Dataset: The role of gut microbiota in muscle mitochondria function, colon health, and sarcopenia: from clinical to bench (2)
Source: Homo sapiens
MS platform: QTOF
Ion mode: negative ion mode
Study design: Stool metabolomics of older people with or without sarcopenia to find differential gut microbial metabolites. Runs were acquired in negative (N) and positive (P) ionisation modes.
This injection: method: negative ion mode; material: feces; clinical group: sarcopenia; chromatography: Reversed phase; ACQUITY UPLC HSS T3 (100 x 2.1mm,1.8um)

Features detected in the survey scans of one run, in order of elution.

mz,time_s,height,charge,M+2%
397.168,356,4.5e2,-,-
103.977,356,3.2e2,-,-
615.236,357,1.3e3,-,-
550.148,357,9.0e2,-,-
194.928,357,8.7e2,-,-
605.296,357,4.2e2,-,-
365.208,357,4.1e2,-,-
437.253,357,3.2e2,-,-
520.909,357,2.7e2,-,-
578.059,358,4.7e2,-,-
259.816,358,1.3e3,-,-
507.106,358,4.8e2,-,-
203.832,358,4.6e2,-,-
211.000,358,3.6e2,-,-
316.134,358,2.6e2,-,-
444.111,359,6.4e2,-,-
513.288,359,4.3e2,-,-
311.998,359,3.1e2,-,-
323.184,359,4.8e2,-,-
426.066,359,4.4e2,-,-
195.768,359,4.1e2,-,-
564.938,360,1.7e3,-,-
562.941,360,1.6e3,1,-
438.077,360,1.0e3,-,-
566.936,360,5.1e2,-,-
500.066,360,4.9e2,-,-
323.115,360,3.7e2,-,-
567.298,360,2.6e2,-,-
553.318,360,3.0e2,-,-
483.204,361,6.1e2,-,-
255.159,361,3.1e2,-,-
463.080,362,9.0e2,-,-
211.946,362,5.4e2,-,-
210.950,362,5.1e2,-,-
413.199,362,4.1e2,-,-
529.199,362,2.6e2,-,-
400.086,362,9.9e2,-,-
170.886,362,3.4e2,-,-
363.941,363,2.7e2,-,-
354.009,363,8.2e2,-,-
251.126,363,7.3e2,-,-
117.020,363,4.0e2,-,-
330.086,363,3.7e2,-,-
325.201,363,3.0e2,-,-
211.133,363,1.1e3,-,-
491.104,363,7.0e2,-,-
143.865,363,5.8e2,-,-
391.981,363,5.1e2,-,-
198.907,363,4.5e2,-,-
245.895,363,4.4e2,-,-
167.144,363,4.2e2,-,-
356.005,363,4.0e2,-,-
981.016,363,2.9e2,-,-
448.305,364,1.3e3,1,-
223.840,364,5.7e2,-,-
467.299,364,4.2e2,-,-
220.846,364,4.0e2,-,-
201.834,364,6.9e2,-,-
393.194,364,3.7e2,-,-
217.850,364,3.5e2,-,-
495.214,365,1.2e3,1,32
573.227,365,4.8e2,-,-
620.077,365,4.6e2,-,-
341.195,365,3.5e2,-,-
375.182,365,2.8e2,-,-
579.128,365,4.9e2,-,-
587.205,365,4.3e2,-,-
495.331,366,8.9e2,-,-
415.215,366,4.5e2,-,-
158.846,366,3.6e2,-,-
405.264,367,1.0e3,-,-
574.046,367,1.3e3,-,-
559.096,367,1.1e3,-,-
575.061,367,1.1e3,1,-
638.957,367,8.9e2,-,-
323.116,367,8.6e2,-,-
588.113,367,8.2e2,-,-
594.068,367,5.3e2,-,-
598.986,367,4.8e2,-,-
600.982,367,4.2e2,-,-
540.115,367,4.1e2,-,-
441.240,367,3.9e2,-,-
946.368,368,1.8e3,1,-
944.352,368,5.3e2,-,-
287.222,368,3.4e2,-,-
371.188,368,1.1e3,-,-
455.263,368,4.8e2,-,-
589.298,368,2.9e2,-,-
591.317,369,6.0e2,-,-
415.226,369,5.0e2,-,-
177.031,369,4.9e2,-,-
113.989,369,4.9e2,-,-
520.909,369,2.9e2,-,-
243.160,369,2.6e2,-,-
460.142,370,7.3e2,-,-
400.085,370,5.9e2,-,-
535.102,370,4.4e2,-,-
625.339,370,4.3e2,-,-
375.183,370,3.4e2,-,-
567.146,370,3.4e2,-,-
